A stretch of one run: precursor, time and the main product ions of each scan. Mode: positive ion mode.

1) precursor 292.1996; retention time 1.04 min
91.0591	10
110.0758	4
119.0524	22
147.0479	100
148.0483	8
148.1255	4
162.0596	6
195.0374	5
204.1047	18
234.9459	7

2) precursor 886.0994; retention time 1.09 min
149.0367	22
166.0826	4
192.0341	5
248.1432	5
265.0781	100
266.0782	16
428.1382	4
535.5311	5
606.5352	5
644.0073	17
645.0152	6
659.2988	5
667.9689	4
743.3652	5

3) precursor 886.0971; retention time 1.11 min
149.0368	8
210.0530	11
265.0780	100
266.0784	13
526.5287	4
617.1002	6
623.6235	4
644.0190	40
645.0149	5
711.9577	5

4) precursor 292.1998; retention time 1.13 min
91.0595	15
119.0525	43
147.0461	100
148.0502	9
204.1012	10

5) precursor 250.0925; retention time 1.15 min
119.0379	9
136.0642	100
137.0523	12
137.0666	8
234.9483	14

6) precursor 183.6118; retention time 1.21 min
81.0388	30
97.9729	74
110.0609	41
110.0754	80
115.9791	33
128.9933	30
131.9800	32
136.9552	31
139.0239	68
142.9828	45
157.0313	30
164.9965	52
174.9820	100
175.0408	45

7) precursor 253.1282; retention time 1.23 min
97.0754	11
137.0452	12
143.0815	8
156.0767	9
174.9782	9
195.1133	8
198.9350	32
201.0056	8
216.1395	7
216.9411	22
219.0141	11
234.9514	100
235.9527	19
236.9483	11

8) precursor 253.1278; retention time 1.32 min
84.0501	13
95.0680	8
154.0777	7
156.1065	7
157.0290	8
174.9883	8
186.9415	8
195.1156	11
198.9272	8
208.9279	12
216.9442	8
234.9526	100
235.9546	17
236.9519	11

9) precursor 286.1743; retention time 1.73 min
84.0850	17
95.0307	11
104.0572	10
110.0756	22
112.0556	36
116.0745	8
129.1045	13
130.0878	14
136.0655	100
147.1156	9
167.0791	9
175.1205	22
195.1143	9
241.1296	11

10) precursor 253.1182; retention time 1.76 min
84.9650	9
91.0647	6
103.0574	7
120.0843	9
135.0271	7
180.9216	10
184.9726	8
185.9305	7
198.8886	6
198.9317	22
199.9352	8
216.9357	12
234.9523	100
235.9499	18

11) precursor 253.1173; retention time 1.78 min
84.0877	9
93.0642	7
120.0699	11
120.0846	13
130.0671	9
132.0842	11
138.9838	7
154.0479	7
180.9231	9
188.9727	8
198.9257	40
216.9416	14
234.9549	100
235.9540	11

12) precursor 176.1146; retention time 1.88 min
92.9562	57
138.9574	92
140.9530	100
156.0673	51
156.9789	88
157.9929	56
172.9561	51
174.0757	47
174.1053	62

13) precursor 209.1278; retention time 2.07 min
81.0769	7
88.9559	5
107.0542	6
109.0780	6
120.9594	10
122.0886	6
138.9628	5
149.1105	100
150.1139	8
162.0543	6
174.9835	11
176.9834	17
185.0346	5
194.9910	11

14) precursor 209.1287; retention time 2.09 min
116.9391	5
121.0811	7
134.0784	4
134.9493	5
148.0951	5
149.1091	100
150.1141	15
163.1248	8
170.9672	6
174.9873	14
176.9818	5
186.9363	8
194.9193	4
207.0075	4

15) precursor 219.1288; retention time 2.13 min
83.0635	7
86.1022	5
93.0521	5
95.0640	16
110.0758	100
111.0744	8
112.0673	5
120.0870	9
138.0698	7
156.0791	48
157.0806	6
162.1048	8
166.0642	7
194.9448	6

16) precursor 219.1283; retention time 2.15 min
83.0658	4
86.1022	12
93.0507	5
110.0751	100
111.0775	9
156.0794	32
157.0826	4

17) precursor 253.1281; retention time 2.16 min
83.0681	7
84.0905	7
110.0735	20
120.0835	10
130.1008	7
131.0729	8
174.9841	11
198.9294	37
200.9252	12
202.0268	7
216.9378	17
228.9888	7
234.9519	100
236.9475	12

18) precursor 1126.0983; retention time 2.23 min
146.0651	4
188.0728	70
189.0760	6
205.0990	100
206.1021	11
922.0165	15

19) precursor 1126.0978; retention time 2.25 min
146.0634	6
188.0722	69
189.0749	7
205.0976	100
206.1020	16
922.0115	11

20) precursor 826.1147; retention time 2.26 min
188.0723	53
189.0751	10
205.0975	32
206.1021	7
227.0765	5
622.0265	100
623.0281	9

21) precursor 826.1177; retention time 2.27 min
188.0728	50
189.0735	11
205.0979	26
622.0239	100
623.0330	13

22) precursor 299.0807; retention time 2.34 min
84.0494	5
110.0748	6
120.0868	5
129.1057	19
130.0895	7
136.0647	100
137.0696	10
152.0597	19
156.0818	8
175.1220	6
181.0973	8
187.1080	16
239.1166	5
244.1099	5

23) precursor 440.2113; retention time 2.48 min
110.0750	100
129.1071	28
143.1207	64
171.1156	39
190.1003	19
199.1097	31
213.1250	23
217.1198	93
227.1022	36
267.1100	39
356.1428	42
378.1381	19
396.1521	45
424.1451	30

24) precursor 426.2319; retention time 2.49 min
110.0762	14
112.0529	16
130.0875	10
136.0645	100
141.1055	11
147.1151	17
152.0584	25
156.0790	15
169.0964	12
175.1165	12
192.0756	10
216.0892	12
223.1066	14
240.1335	17

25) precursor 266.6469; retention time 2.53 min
84.0856	40
99.0593	18
110.0749	30
120.0829	17
129.1059	34
130.0679	60
130.0889	24
132.0866	66
142.0682	17
159.0956	100
170.0625	58
185.1048	17
187.0889	33
204.1350	26

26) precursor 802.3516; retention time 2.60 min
213.0879	23
243.1088	31
326.1669	37
327.1258	15
442.1539	15
454.2293	78
455.2290	29
459.1831	27
460.1761	20
477.1918	55
568.2689	47
669.3148	29
785.3275	20
802.3569	100

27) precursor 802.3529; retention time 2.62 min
86.1003	20
213.0915	41
243.1102	22
326.1708	56
443.1466	20
454.2338	100
455.2315	27
459.1855	42
460.1749	25
477.2007	69
568.2782	31
669.3257	37
670.3177	23
785.3493	28

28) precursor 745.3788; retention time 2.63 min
136.0620	8
175.1163	19
187.1034	9
197.1278	8
200.1416	9
215.0882	8
217.0982	9
245.1107	8
258.1116	8
357.1580	8
472.2089	9
742.3940	9
743.2272	9
745.3867	100

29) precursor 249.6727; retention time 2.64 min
86.1026	34
110.0764	11
112.0902	13
114.1059	4
115.0924	5
116.0738	20
130.1017	12
140.0853	13
158.0942	16
175.1209	100
176.1208	12
185.1040	6
195.1118	9

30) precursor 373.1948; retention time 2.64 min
86.1016	36
101.0762	73
102.0598	61
120.0848	91
129.1043	100
147.0782	35
158.0943	44
175.1186	97
201.0851	49
226.1203	39
227.1032	34
274.1152	37
287.1357	40
304.1574	34

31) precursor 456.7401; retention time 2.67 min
110.0753	49
129.1053	61
130.0884	29
147.1167	29
166.0629	59
209.1410	31
220.1085	43
223.1556	22
227.1031	21
237.1354	100
258.1423	22
276.1565	23
347.1888	17
407.2087	18

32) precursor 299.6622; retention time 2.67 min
84.0864	20
86.1010	14
110.0750	96
120.0834	16
127.0884	11
129.1044	22
130.0884	15
136.0648	18
154.0548	12
156.0791	100
157.0778	12
189.0900	17
217.0857	11
269.1641	16

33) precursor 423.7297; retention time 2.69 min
84.0844	13
102.0599	43
114.0594	16
120.0850	23
129.1050	100
130.0910	14
147.1156	17
201.1254	13
227.0660	10
230.1495	10
243.0971	10
245.0775	14
248.1605	36
376.2528	25

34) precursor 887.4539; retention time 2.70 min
229.1556	8
314.1351	8
317.2036	9
330.1382	8
372.1504	15
374.6526	7
443.1833	23
444.1893	11
458.1914	16
554.2166	7
571.2518	17
684.3313	8
710.3190	7
887.4515	100

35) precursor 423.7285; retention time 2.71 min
102.0598	10
114.0582	8
120.0839	100
121.0864	12
129.1053	31
147.0799	8
191.1185	20
219.1124	18
245.0774	9
248.1607	13
255.1450	10
276.1338	31
343.2104	7
376.2536	10

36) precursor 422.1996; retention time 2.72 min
102.0611	10
103.0569	8
110.0750	7
120.0846	100
121.0860	6
129.1044	25
130.0520	5
147.1159	7
159.0908	7
177.1038	12
191.1175	8
205.0994	5
230.1460	5
255.1409	5

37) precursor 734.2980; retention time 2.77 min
129.1059	100
213.0866	17
226.1190	46
227.0671	6
244.1293	71
337.1484	7
355.1601	18
356.1638	6
362.1370	47
373.1698	23
374.1721	8
470.2219	12
585.2493	8
734.3014	89

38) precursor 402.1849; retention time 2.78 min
86.1032	45
110.0759	91
129.1064	27
136.0789	100
165.0574	55
167.0952	21
182.0825	39
195.0903	50
224.1149	24
234.1010	23
252.1101	81
281.1340	20
309.1320	58
380.1687	39

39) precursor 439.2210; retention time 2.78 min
110.0752	26
129.1051	18
143.1209	59
199.1084	19
215.1408	100
221.1038	15
227.1010	23
235.1204	15
267.1108	20
352.1974	16
354.1748	22
356.1450	25
396.1523	22
437.2372	16

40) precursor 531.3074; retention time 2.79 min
86.1018	53
129.1045	45
147.0804	78
175.1200	38
183.1141	84
187.1095	44
187.1464	43
201.0883	69
201.1242	100
213.0906	35
215.1378	40
218.1146	88
296.2000	64
329.1914	41

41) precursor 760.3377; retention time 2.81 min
86.1007	14
129.1041	11
185.0954	14
213.0855	24
249.1089	28
326.1746	34
377.2000	28
454.2266	27
455.2304	10
669.3135	11
751.3437	13
758.3592	15
758.4152	11
760.3450	100

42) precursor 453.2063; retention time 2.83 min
120.0848	69
121.0881	6
129.1055	5
175.1205	11
177.1035	100
178.1069	12
191.1203	4
205.0978	33
255.1458	34
272.1718	11
288.0822	8
343.2082	30
344.2102	6
359.1168	4

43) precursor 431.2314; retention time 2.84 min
84.0857	29
86.1027	43
129.1051	100
147.1148	49
156.0806	33
173.1279	31
175.1206	33
185.1647	37
187.1057	32
202.0834	39
213.1581	30
217.1181	34
219.1354	31
229.1541	65

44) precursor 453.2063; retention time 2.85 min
120.0844	70
121.0865	7
129.1059	6
136.0784	8
175.1211	14
177.1039	100
178.1090	6
181.0992	5
191.1157	6
205.0974	36
255.1450	30
256.1473	6
272.1718	14
343.2067	34

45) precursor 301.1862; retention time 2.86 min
84.0862	49
86.1018	63
110.0748	59
116.0747	26
129.1055	100
130.0887	45
141.1058	41
143.1212	36
155.1200	26
175.1207	59
183.1138	34
193.0986	26
200.1414	39
204.1347	54

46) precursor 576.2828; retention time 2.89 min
110.0748	44
129.1037	17
147.1129	15
187.1100	45
234.1441	26
244.1278	16
316.1402	15
320.1691	48
321.1741	37
348.1645	100
349.1698	33
371.1583	15
574.3058	22
576.2900	73

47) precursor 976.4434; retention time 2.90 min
152.0606	2
163.0617	3
164.0724	2
204.0862	3
240.0954	2
255.1492	2
343.2063	7
344.2043	5
366.1362	3
458.2275	8
459.2288	2
686.4245	2
967.3504	2
976.4500	100

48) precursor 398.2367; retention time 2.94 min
86.1021	69
110.0767	11
129.1045	14
141.1053	28
157.1363	10
169.0997	21
175.1207	71
199.1105	15
199.1810	100
200.1843	15
227.1027	20
227.1753	31
341.1801	12
384.1869	28

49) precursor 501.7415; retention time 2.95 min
102.0598	9
120.0837	11
155.0815	19
175.1199	13
181.0611	11
199.0714	11
203.1151	10
217.0825	96
232.1434	10
245.0769	100
246.0791	15
255.1426	9
315.1291	8
416.2563	14

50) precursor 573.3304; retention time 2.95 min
86.1009	18
129.1047	10
147.1154	9
156.0796	19
158.0925	12
175.1201	22
185.0928	26
187.1085	8
215.1373	14
229.1182	8
259.1402	26
298.1746	13
399.2245	8
573.3342	100

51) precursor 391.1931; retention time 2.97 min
86.1014	53
104.0554	40
110.0753	100
120.0849	44
129.1041	61
130.0885	40
147.1160	52
156.0805	53
176.1069	52
186.0887	38
240.1350	41
258.1449	37
266.1270	52
323.1442	43

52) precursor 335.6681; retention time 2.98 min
86.1023	23
110.0753	32
120.0843	19
129.1067	27
136.0780	13
157.1359	23
158.0965	13
162.0570	100
175.1209	32
188.0721	18
255.1445	20
266.1238	24
272.1702	14
323.1431	14

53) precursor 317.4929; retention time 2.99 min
86.1016	19
102.0952	11
110.0755	100
114.1059	11
116.0746	12
120.0841	19
129.1042	26
131.0846	30
136.0816	25
156.0790	51
159.0918	12
159.1159	18
166.0627	12
209.1023	30

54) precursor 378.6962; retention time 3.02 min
110.0750	49
129.1074	37
136.0797	42
147.1171	19
156.0789	100
173.1300	36
175.1188	19
201.1216	30
213.0895	26
235.1176	20
235.1445	19
243.1465	16
246.1623	24
345.1724	16

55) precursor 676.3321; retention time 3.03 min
106.0564	38
129.1048	71
203.0973	45
215.1007	38
231.0962	52
356.1468	48
414.2277	47
464.7171	56
511.2674	45
558.3295	41
673.3263	78
673.3986	62
674.3304	100
674.3884	73

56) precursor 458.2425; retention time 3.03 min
86.1022	25
110.0746	43
129.1080	60
136.0774	43
155.0865	29
173.1303	48
175.1193	32
187.1095	36
201.1242	64
215.1410	100
229.1574	44
231.0965	43
258.1412	33
272.1603	38

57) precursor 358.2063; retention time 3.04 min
84.0860	16
86.1015	27
110.0746	29
120.0849	31
129.1052	22
156.1052	35
158.0939	29
175.1205	53
183.1140	30
197.1325	27
201.1237	100
214.1573	17
215.1392	25
229.1236	27

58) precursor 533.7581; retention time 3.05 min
86.1001	26
129.1068	39
173.1309	100
183.0789	22
195.0841	17
199.0728	17
201.1248	55
202.1290	19
215.1393	20
216.0945	31
229.1539	21
240.1344	19
244.1336	17
244.1619	39

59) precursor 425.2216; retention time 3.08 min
86.1017	38
102.0580	29
110.0751	39
120.0850	33
129.1044	64
136.0775	48
143.1205	33
156.0779	32
173.1288	27
175.1211	63
177.1017	26
182.0820	38
215.1398	100
293.1118	46

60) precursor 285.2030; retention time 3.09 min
84.0860	20
86.1011	29
110.0737	18
129.1061	54
130.0888	53
131.0960	9
147.1147	67
148.1209	10
175.1196	14
185.1659	13
226.1558	12
229.1544	11
244.1665	100
245.1665	12

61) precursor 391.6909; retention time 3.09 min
86.1009	39
110.0760	100
120.0860	25
129.1054	32
136.0787	29
175.1186	34
215.1374	21
216.0889	27
228.0617	26
235.0819	25
240.1340	23
252.1089	44
269.1606	50
383.2057	29

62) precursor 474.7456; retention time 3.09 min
129.1039	100
136.0780	88
171.0774	90
175.1203	84
188.1040	57
197.1287	71
198.0879	62
201.1246	55
212.1003	76
215.1410	85
216.0996	81
226.1210	60
233.1485	55
243.1338	66

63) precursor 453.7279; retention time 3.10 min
84.0845	44
86.1011	34
120.0861	31
129.1069	100
136.0811	49
155.0841	31
156.0783	38
157.1012	28
183.1501	31
201.1267	90
203.1237	35
211.1496	35
213.0908	25
288.1416	31

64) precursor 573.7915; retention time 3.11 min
129.1057	77
130.0907	30
147.1156	28
174.0565	39
201.1253	38
239.1517	23
240.1354	23
244.1248	28
257.1648	30
258.1447	100
259.1516	23
275.1709	48
374.2407	25
573.7986	79

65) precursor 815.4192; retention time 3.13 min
186.0876	30
258.1088	27
286.1384	46
357.1752	100
370.2059	28
371.1935	68
442.2288	80
442.2612	50
470.2574	83
541.2957	65
655.3330	33
709.3542	32
726.3760	51
815.4212	76

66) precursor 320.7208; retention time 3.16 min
84.0864	11
86.1009	11
120.0831	34
129.1045	21
130.0877	12
143.1201	50
147.1146	61
185.1620	8
199.1793	11
226.1566	13
227.1395	14
231.1116	8
244.1645	100
245.1675	13

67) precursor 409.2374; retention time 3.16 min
86.1013	35
110.0748	42
116.0759	29
120.0845	42
129.1051	92
130.0887	30
136.0775	43
143.1214	36
155.0845	34
173.1305	40
175.1209	100
199.1100	30
201.1250	61
212.1049	37

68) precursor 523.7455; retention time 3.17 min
86.1024	23
120.0830	38
127.0881	85
129.1040	35
175.0914	100
175.1193	39
187.1097	18
201.1242	45
203.0892	19
229.1165	27
231.0958	18
247.0733	19
277.1276	18
444.2906	23

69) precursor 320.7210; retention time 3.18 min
84.0871	10
86.1021	16
129.1048	18
130.0902	20
143.1206	58
144.1245	4
147.1155	51
171.1133	5
185.1660	13
199.1809	12
213.1591	5
226.1548	15
244.1656	100
245.1675	14

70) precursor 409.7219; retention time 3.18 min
120.0843	45
129.1065	49
136.0782	41
147.1154	58
169.0968	46
169.1356	36
187.1088	100
188.1137	30
197.1286	72
213.0861	33
215.1025	51
234.1227	43
294.1816	49
311.1703	73

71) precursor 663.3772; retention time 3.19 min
155.0825	19
187.1064	12
227.1062	12
229.1538	17
230.0780	75
231.0813	12
343.1566	21
456.2882	15
528.2386	23
660.3546	17
660.4061	14
661.3279	19
661.3689	28
663.3763	100

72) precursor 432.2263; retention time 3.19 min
86.1011	32
129.1052	32
147.1137	21
173.1308	20
185.1654	100
199.1093	30
201.1235	26
204.1351	41
215.1376	23
227.1015	54
228.1343	23
229.1537	38
301.1499	21
318.1757	29

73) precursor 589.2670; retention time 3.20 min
86.1028	12
129.1055	8
147.1153	6
157.1361	100
158.1387	11
185.1300	85
185.1641	11
186.1341	9
213.1588	7
243.1317	8
284.1970	8
310.1753	6
360.1393	6
589.2619	8

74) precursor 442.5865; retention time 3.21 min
86.1019	65
129.1063	100
143.1219	43
175.1212	74
183.1497	33
185.0561	51
186.1250	34
201.1231	34
215.1402	57
228.1363	43
229.1528	62
230.0767	61
230.1517	33
242.1521	58

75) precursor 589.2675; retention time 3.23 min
86.1025	12
129.1053	11
136.0814	8
157.1355	100
173.1297	7
185.1290	85
185.1645	19
186.1341	8
201.1251	9
213.1622	7
229.1559	11
284.1949	9
292.1267	6
589.2676	8

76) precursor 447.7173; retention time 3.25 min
86.1011	34
110.0756	34
120.0846	25
136.0784	38
155.0814	21
178.0617	26
193.0987	24
195.0896	86
199.1807	19
215.1383	36
243.1330	29
244.1299	100
308.1691	26
423.1995	19

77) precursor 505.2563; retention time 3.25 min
84.0847	14
129.1053	46
132.1053	20
133.0664	16
187.1081	17
187.1452	20
213.0871	35
215.1380	31
243.1344	100
244.1303	18
258.1453	17
372.1822	18
502.3169	48
503.3237	28

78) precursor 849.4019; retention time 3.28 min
129.1056	15
212.1095	9
285.1577	11
300.1512	9
314.1350	15
341.1245	10
348.1613	15
417.1808	10
502.2520	29
522.2151	9
560.2465	12
807.9891	34
846.4072	10
849.4113	100

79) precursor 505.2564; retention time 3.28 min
86.1012	24
110.0749	20
120.0846	30
129.1047	75
136.0792	32
175.1214	22
187.1092	24
197.1292	20
215.1375	46
229.1556	22
243.1329	100
244.1294	43
260.1038	24
262.1472	22

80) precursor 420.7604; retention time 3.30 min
86.1024	78
110.0746	22
120.0850	43
129.1064	52
130.0888	25
136.0774	29
147.1142	23
155.0832	48
187.0710	25
199.1800	100
218.1487	24
284.1233	83
300.1543	20
397.2102	28

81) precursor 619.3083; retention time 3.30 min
110.0753	20
129.1054	41
136.0781	28
147.1153	27
174.0602	38
175.1178	20
260.1951	24
289.0847	100
332.1242	20
360.1189	86
477.9915	25
540.0031	48
558.0145	22
619.3087	59

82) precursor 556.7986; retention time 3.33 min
136.0789	37
173.1307	21
175.1175	28
201.1234	60
215.1396	23
229.1208	32
229.1543	31
242.1435	24
243.1326	30
313.1824	28
326.2076	22
328.1902	32
328.6943	32
357.1772	100

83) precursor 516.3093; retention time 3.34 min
86.1009	24
110.0757	13
129.1043	13
171.1142	15
175.1206	36
197.1274	13
215.1392	16
225.1236	13
253.1655	22
257.1608	39
399.2289	14
417.2447	100
418.2445	15
516.3115	81

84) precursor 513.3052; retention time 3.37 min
110.0755	28
136.0781	38
143.1195	48
171.1152	60
175.1200	37
197.1280	34
200.1438	35
215.1360	46
228.1336	100
229.1534	41
313.2201	51
417.2462	38
428.2586	89
429.2617	37

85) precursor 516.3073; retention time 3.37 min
129.1056	30
136.0790	22
143.1229	22
171.1133	18
185.1284	18
197.1296	18
201.1285	20
215.1364	24
228.1328	33
229.1525	25
344.0656	19
417.2406	18
428.2548	18
516.3097	100

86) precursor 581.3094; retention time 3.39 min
145.1006	11
173.0933	16
197.1299	15
215.1390	100
216.1423	11
225.1215	11
243.1331	26
308.1589	13
326.1695	28
344.1793	13
379.1971	19
397.2039	26
563.2823	52
564.2864	14

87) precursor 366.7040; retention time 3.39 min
102.0594	17
110.0738	25
120.0838	51
129.1067	30
130.0519	16
136.0776	34
148.0646	19
185.1052	24
188.0717	20
215.1386	17
253.1644	100
254.1584	17
270.1902	60
332.1648	18

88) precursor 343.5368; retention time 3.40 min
86.1012	15
103.0581	10
120.0840	38
129.1064	11
157.1008	6
173.1307	23
175.1240	6
183.1499	14
185.0949	7
187.1407	7
229.1544	100
230.1563	13
255.1416	9
272.1663	6

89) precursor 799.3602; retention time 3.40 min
120.0812	13
129.1049	10
215.1370	10
305.1786	12
316.1186	10
321.1247	20
322.1366	10
392.2058	10
408.1628	11
477.1794	15
479.2412	11
546.2000	9
796.4190	10
799.3659	100

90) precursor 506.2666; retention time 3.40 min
110.0755	33
120.0866	42
129.1050	100
136.0779	82
143.1193	20
147.1157	29
152.0819	23
171.1145	33
187.1088	27
201.1240	34
214.1180	24
215.1407	38
243.1337	23
247.1532	20

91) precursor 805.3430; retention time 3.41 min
245.0773	40
332.1157	29
397.1380	27
415.1458	43
468.1657	34
486.1802	52
504.1989	47
599.2712	37
600.2780	27
617.2791	60
618.2821	37
716.3398	56
803.4168	34
805.3494	100

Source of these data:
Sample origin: Mus musculus
MS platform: maXis 4G
Study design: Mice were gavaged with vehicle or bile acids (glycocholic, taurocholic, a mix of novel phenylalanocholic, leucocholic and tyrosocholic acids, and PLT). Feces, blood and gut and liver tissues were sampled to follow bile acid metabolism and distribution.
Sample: material: ileum; extract: methanol-water (7:3); treatment: PLT bile acid gavage
Title: Bile acids gavage experiment
